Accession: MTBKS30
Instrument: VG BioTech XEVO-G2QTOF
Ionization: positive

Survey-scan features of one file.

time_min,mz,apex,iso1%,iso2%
1.96,553.197,2.4e2,-,-
1.96,171.991,1.4e2,-,-
1.99,237.086,3.3e2,-,-
1.99,264.134,2.9e2,-,-
1.99,349.083,2.5e2,-,-
1.99,170.079,2.4e2,-,-
1.99,165.055,2.0e2,-,-
1.99,182.084,1.9e2,-,-
1.99,259.077,1.7e2,-,-
2.00,197.080,6.6e2,-,-
2.00,256.156,5.5e2,-,-
2.00,163.039,4.1e2,-,-
2.00,116.073,3.7e2,-,-
2.00,85.064,1.3e2,-,-
2.01,150.057,7.4e2,-,-
2.01,211.060,5.9e2,-,-
2.01,273.107,3.1e2,-,-
2.01,141.961,2.9e2,-,-
2.01,166.089,2.6e2,-,-
2.01,128.951,2.3e2,-,-
2.01,208.065,2.2e2,-,-
2.01,277.599,1.8e2,-,-
2.03,204.089,4.9e2,-,-
2.03,181.095,4.8e2,-,-
2.03,166.084,4.7e2,-,-
2.03,302.087,2.3e2,-,-
2.03,169.979,1.7e2,-,-
2.03,194.118,1.7e2,-,-
2.03,99.080,1.7e2,-,-
2.04,181.098,6.5e2,-,-
2.04,481.107,3.9e2,-,-
2.05,209.092,3.8e2,-,-
2.05,605.228,3.3e2,-,-
2.05,190.049,2.3e2,-,-
2.05,127.038,2.2e2,-,-
2.05,192.099,1.7e2,-,-
2.06,371.142,4.0e2,-,-
2.06,432.228,2.1e2,-,-
2.06,145.049,1.9e2,-,-
2.06,292.600,1.5e2,-,-
2.06,371.150,2.7e2,-,-
2.06,309.139,2.0e2,-,-
2.06,605.250,1.7e2,-,-
2.07,232.096,8.4e2,-,-
2.07,155.119,3.2e2,-,-
2.07,633.239,2.5e2,-,-
2.07,195.111,2.5e2,-,-
2.07,153.038,2.4e2,-,-
2.07,130.048,2.3e2,-,-
2.07,144.067,2.1e2,-,-
2.07,119.033,2.0e2,-,-
2.07,264.128,1.6e2,-,-
2.07,183.115,1.4e2,-,-
2.08,125.064,9.6e2,-,-
2.08,186.958,2.1e2,-,-
2.08,101.022,1.8e2,-,-
2.08,125.567,1.8e2,-,-
2.08,238.105,1.7e2,-,-
2.08,182.048,1.7e2,-,-
2.08,348.089,1.4e2,-,-
2.09,172.145,5.2e2,-,-
2.09,538.127,2.5e2,-,-
2.09,154.052,1.3e2,-,-
2.10,166.071,2.7e2,-,-
2.10,216.086,1.9e2,-,-
2.10,226.076,1.6e2,-,-
2.10,265.117,1.5e2,-,-
2.12,180.102,2.3e2,-,-
2.12,141.955,1.7e2,-,-
2.12,195.064,1.6e2,-,-
2.12,226.065,1.6e2,-,-
2.13,199.062,3.2e2,-,-
2.13,352.236,2.7e2,-,-
2.13,470.245,1.8e2,-,-
2.14,153.056,6.2e2,-,-
2.14,281.117,5.5e2,-,-
2.14,341.135,4.6e2,-,-
2.14,393.231,2.9e2,-,-
2.14,182.117,4.2e2,-,-
2.14,300.144,2.4e2,-,-
2.15,250.132,4.3e2,-,-
2.15,232.096,4.1e2,-,-
2.15,633.228,1.4e2,-,-
2.15,190.107,3.7e2,-,-
2.15,263.091,3.2e2,-,-
2.15,130.049,2.3e2,-,-
2.16,89.117,2.6e2,-,-
2.16,129.017,2.5e2,-,-
2.16,121.061,3.0e2,-,-
2.17,370.244,3.2e2,-,-
2.17,250.123,2.8e2,-,-
2.17,153.049,2.5e2,-,-
2.17,144.101,1.5e2,-,-
2.18,189.068,2.2e2,-,-
2.18,193.070,2.0e2,-,-
2.18,145.047,1.8e2,-,-
2.18,355.098,1.7e2,-,-
2.18,193.096,1.4e2,-,-
2.18,247.106,1.3e2,-,-
2.19,139.038,8.9e2,13,-
2.19,161.046,1.7e2,-,-
2.19,188.035,1.5e2,-,-
2.19,129.020,1.4e2,-,-
2.20,453.642,2.3e2,-,-
2.20,161.040,1.9e2,-,-
2.20,184.057,1.6e2,-,-
2.20,195.118,1.6e2,-,-
2.20,306.181,1.6e2,-,-
2.20,157.051,1.4e2,-,-
2.20,308.202,7.1e2,-,-
2.20,200.129,3.9e2,-,-
2.20,195.109,2.3e2,-,-
2.20,166.088,1.8e2,-,-
2.20,443.172,1.6e2,-,-
2.20,292.601,1.5e2,-,-
2.20,370.104,1.4e2,-,-
2.21,250.126,4.0e2,-,-
2.21,369.109,3.9e2,-,-
2.21,206.119,2.6e2,-,-
2.21,106.065,1.7e2,-,-
2.22,247.130,5.4e2,-,-
2.22,618.231,4.4e2,-,-
2.22,143.029,2.7e2,-,-
2.22,363.130,2.2e2,-,-
2.22,116.067,1.9e2,-,-
2.22,169.976,1.8e2,-,-
2.22,138.091,1.7e2,-,-
2.22,306.189,1.6e2,-,-
2.23,250.130,4.7e2,-,-
2.23,84.042,2.8e2,-,-
2.23,116.071,1.9e2,-,-
2.23,146.163,1.5e2,-,-
2.23,232.106,1.4e2,-,-
2.24,380.147,1.0e3,-,-
2.24,189.027,1.7e2,-,-
2.24,164.043,1.6e2,-,-
2.24,455.653,1.3e2,-,-
2.28,209.091,7.6e2,-,-
2.28,121.065,6.3e2,-,-
2.28,167.071,3.4e2,-,-
2.29,171.108,2.1e2,-,-
2.29,133.028,1.7e2,-,-
2.29,182.115,1.6e2,-,-
2.30,301.611,1.0e3,-,-
2.30,183.064,9.3e2,-,-
2.30,454.647,8.0e2,-,-
2.30,146.165,6.1e2,-,-
2.30,164.041,3.6e2,-,-
2.30,453.636,3.1e2,78,-
2.30,143.039,2.6e2,-,-
2.30,207.053,1.8e2,-,-
2.30,150.093,1.8e2,-,-
2.30,469.142,1.8e2,-,-
2.32,146.087,7.1e2,-,-
2.32,165.056,4.6e2,-,-
2.32,130.965,4.5e2,-,-
2.32,84.045,4.3e2,-,-
2.32,129.137,3.3e2,-,-
2.32,307.174,2.5e2,-,-
2.32,128.949,2.5e2,-,-
2.32,182.983,1.8e2,-,-
2.32,171.031,1.5e2,-,-
2.32,112.111,1.5e2,-,-
2.32,170.026,1.5e2,-,-
2.32,444.675,1.3e2,-,-
2.34,413.193,9.9e2,-,-
2.34,602.209,2.8e2,-,-
2.34,633.223,2.0e2,-,-
2.34,169.973,1.9e2,-,-
2.34,415.099,1.6e2,-,-
2.34,138.058,1.4e2,-,-
2.35,307.188,6.2e2,-,-
2.35,165.053,4.2e2,-,-
2.35,302.113,3.9e2,-,-
2.35,427.150,3.4e2,-,-
2.35,137.059,3.4e2,-,-
2.35,301.109,2.3e2,-,-
2.36,635.238,2.6e2,-,-
2.36,110.018,1.8e2,-,-
2.36,169.980,1.5e2,-,-
2.37,158.961,9.4e2,-,-
2.37,389.159,9.2e2,29,-
2.37,145.080,2.9e2,-,-
2.37,297.146,2.2e2,-,-
2.37,138.090,1.7e2,-,-
2.37,132.071,1.6e2,-,-
2.37,635.252,1.5e2,-,-
2.37,148.060,1.3e2,-,-
2.38,334.177,1.0e3,-,-
2.38,190.108,6.0e2,-,-
2.38,400.150,5.4e2,-,-
2.38,382.193,2.9e2,-,-
2.38,301.105,2.5e2,-,-
2.38,327.157,1.9e2,-,-
2.38,116.072,1.7e2,-,-
2.41,316.165,9.4e2,-,-
2.41,333.147,7.0e2,-,-
2.41,169.048,5.6e2,-,-
2.41,113.060,5.3e2,-,-
2.41,331.081,3.7e2,-,-
